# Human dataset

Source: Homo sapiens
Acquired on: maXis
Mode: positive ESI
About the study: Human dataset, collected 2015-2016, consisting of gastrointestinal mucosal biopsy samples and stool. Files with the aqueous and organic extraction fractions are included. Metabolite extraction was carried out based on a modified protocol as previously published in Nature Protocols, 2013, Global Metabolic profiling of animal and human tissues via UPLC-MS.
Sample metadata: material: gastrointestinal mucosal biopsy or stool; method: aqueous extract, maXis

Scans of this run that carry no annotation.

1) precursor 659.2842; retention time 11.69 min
107.9717 (9), 157.1015 (10), 188.8883 (9), 213.0424 (10), 230.8978 (11), 243.0536 (9), 286.9713 (10), 356.8743 (9), 367.2845 (9), 375.2261 (9), 402.7253 (9), 415.2949 (10), 446.2576 (12), 499.8683 (9), 512.6030 (9), 516.7614 (10), 550.5911 (9), 551.1818 (9), 582.2904 (10), 632.2708 (9), 646.6237 (9), 659.2859 (100)

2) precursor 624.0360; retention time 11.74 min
477.9878 (6), 540.0050 (14), 558.0179 (5), 622.0300 (100)

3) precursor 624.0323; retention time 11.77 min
475.9924 (4), 477.9894 (4), 540.0049 (16), 558.0164 (6), 622.0290 (100)

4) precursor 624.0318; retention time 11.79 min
455.9889 (5), 477.9886 (6), 540.0059 (15), 558.0170 (5), 622.0298 (100)

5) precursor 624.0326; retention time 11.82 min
393.9728 (4), 477.9901 (6), 540.0051 (14), 558.0139 (5), 622.0295 (100)

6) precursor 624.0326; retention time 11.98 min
477.9876 (4), 540.0057 (14), 558.0173 (4), 622.0291 (100)

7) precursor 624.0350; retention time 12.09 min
477.9872 (7), 540.0040 (14), 558.0157 (5), 622.0279 (100), 624.0313 (4)

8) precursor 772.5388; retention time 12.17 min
98.9827 (9), 119.9198 (9), 180.0444 (9), 184.0716 (100), 185.1269 (10), 339.2858 (8), 347.8784 (9), 350.2615 (8), 382.9991 (8), 392.6798 (10), 457.4808 (9), 483.7981 (9), 514.5917 (9), 524.1389 (9), 531.8583 (10), 549.5684 (11), 599.9119 (9), 601.5104 (9), 625.0000 (10), 658.1214 (9), 670.6999 (8), 772.5430 (16)

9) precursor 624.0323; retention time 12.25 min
477.9883 (6), 540.0026 (13), 622.0287 (100)

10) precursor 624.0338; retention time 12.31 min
540.0057 (13), 558.0187 (6), 622.0285 (100)

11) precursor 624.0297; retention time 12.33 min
477.9884 (5), 540.0065 (13), 558.0186 (4), 622.0283 (100)

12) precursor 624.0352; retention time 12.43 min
477.9899 (6), 540.0048 (14), 558.0173 (4), 622.0287 (100)

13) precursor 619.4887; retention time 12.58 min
103.0054 (7), 125.9919 (9), 287.9537 (7), 289.9422 (8), 311.9415 (7), 331.9529 (13), 333.9492 (7), 351.9588 (16), 353.9551 (7), 393.9696 (19), 395.9647 (9), 413.9753 (16), 414.9633 (9), 415.9716 (11), 455.9800 (11), 457.9819 (7), 475.9928 (21), 477.9906 (34), 478.9854 (8), 540.0084 (100), 541.0100 (12), 558.0135 (34)

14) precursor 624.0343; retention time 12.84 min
477.9910 (5), 540.0069 (11), 622.0294 (100)

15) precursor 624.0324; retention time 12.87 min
393.9697 (4), 477.9905 (5), 540.0075 (15), 558.0173 (6), 622.0289 (100)

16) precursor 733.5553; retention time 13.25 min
104.1061 (10), 148.9482 (8), 184.0749 (100), 185.0772 (15), 186.0748 (8), 206.0962 (7), 219.1715 (8), 267.1609 (8), 284.8142 (9), 339.1841 (7), 339.2684 (8), 341.2802 (8), 419.2668 (7), 479.3131 (8), 504.3406 (7), 526.6696 (7), 555.0457 (7), 559.0430 (7), 593.5677 (7), 622.6343 (9), 689.6083 (8), 733.5527 (11)

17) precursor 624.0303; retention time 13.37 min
477.9891 (6), 540.0068 (12), 622.0289 (100)

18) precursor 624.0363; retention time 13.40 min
477.9897 (6), 540.0047 (15), 558.0170 (4), 622.0283 (100)

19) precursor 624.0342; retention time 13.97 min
477.9898 (7), 540.0033 (13), 558.0148 (5), 622.0275 (100)

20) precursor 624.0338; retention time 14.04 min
477.9882 (7), 540.0062 (12), 558.0130 (4), 622.0286 (100)

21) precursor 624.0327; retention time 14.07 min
477.9899 (5), 540.0046 (16), 558.0145 (5), 622.0285 (100)

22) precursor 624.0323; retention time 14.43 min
455.9883 (4), 477.9912 (4), 540.0054 (14), 558.0166 (6), 622.0287 (100)

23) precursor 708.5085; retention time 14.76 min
190.8931 (11), 326.8509 (14), 334.9821 (14), 369.7909 (12), 439.1970 (20), 440.2533 (19), 453.2343 (11), 489.0482 (11), 495.2664 (100), 496.2694 (28), 497.2676 (11), 551.3311 (96), 552.3281 (45), 607.3895 (76), 608.3934 (36), 609.3982 (16), 609.5391 (13), 663.0632 (12), 663.4489 (59), 664.4526 (59), 670.7881 (13), 686.4346 (17)

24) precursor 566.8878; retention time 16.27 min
90.9745 (18), 158.9659 (50), 159.9582 (8), 226.8695 (11), 226.9506 (100), 227.9551 (11), 228.9759 (9), 238.9076 (9), 292.9052 (9), 294.8682 (9), 294.9558 (9), 296.8659 (10), 306.9356 (9), 325.8408 (11), 342.2555 (8), 362.8585 (11), 362.9221 (10), 376.4648 (8), 456.7750 (9), 520.9731 (11), 553.3220 (9), 565.3572 (9)

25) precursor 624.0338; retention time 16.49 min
475.9927 (5), 477.9897 (6), 540.0051 (14), 558.0141 (5), 622.0291 (100)

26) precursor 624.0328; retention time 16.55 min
477.9886 (5), 540.0063 (12), 558.0187 (5), 622.0289 (100)

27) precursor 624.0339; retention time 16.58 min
477.9889 (5), 540.0056 (14), 558.0140 (4), 622.0291 (100)

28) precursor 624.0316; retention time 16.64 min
477.9868 (5), 540.0048 (11), 558.0153 (4), 622.0286 (100)

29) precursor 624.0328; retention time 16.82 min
540.0053 (12), 622.0283 (100)

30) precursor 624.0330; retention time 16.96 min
477.9880 (5), 540.0045 (11), 622.0282 (100)

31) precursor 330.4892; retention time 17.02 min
128.8720 (17), 156.8718 (13), 172.8610 (68), 179.8811 (11), 180.8891 (16), 190.8726 (100), 191.8707 (14), 200.8682 (33), 201.8635 (12), 202.8710 (40), 203.8758 (11), 204.8895 (17), 208.8808 (75), 218.8692 (43), 220.8861 (11), 226.8920 (21), 235.8803 (14), 236.8750 (31), 246.8611 (55), 254.8859 (15), 264.8722 (15), 282.8789 (16)
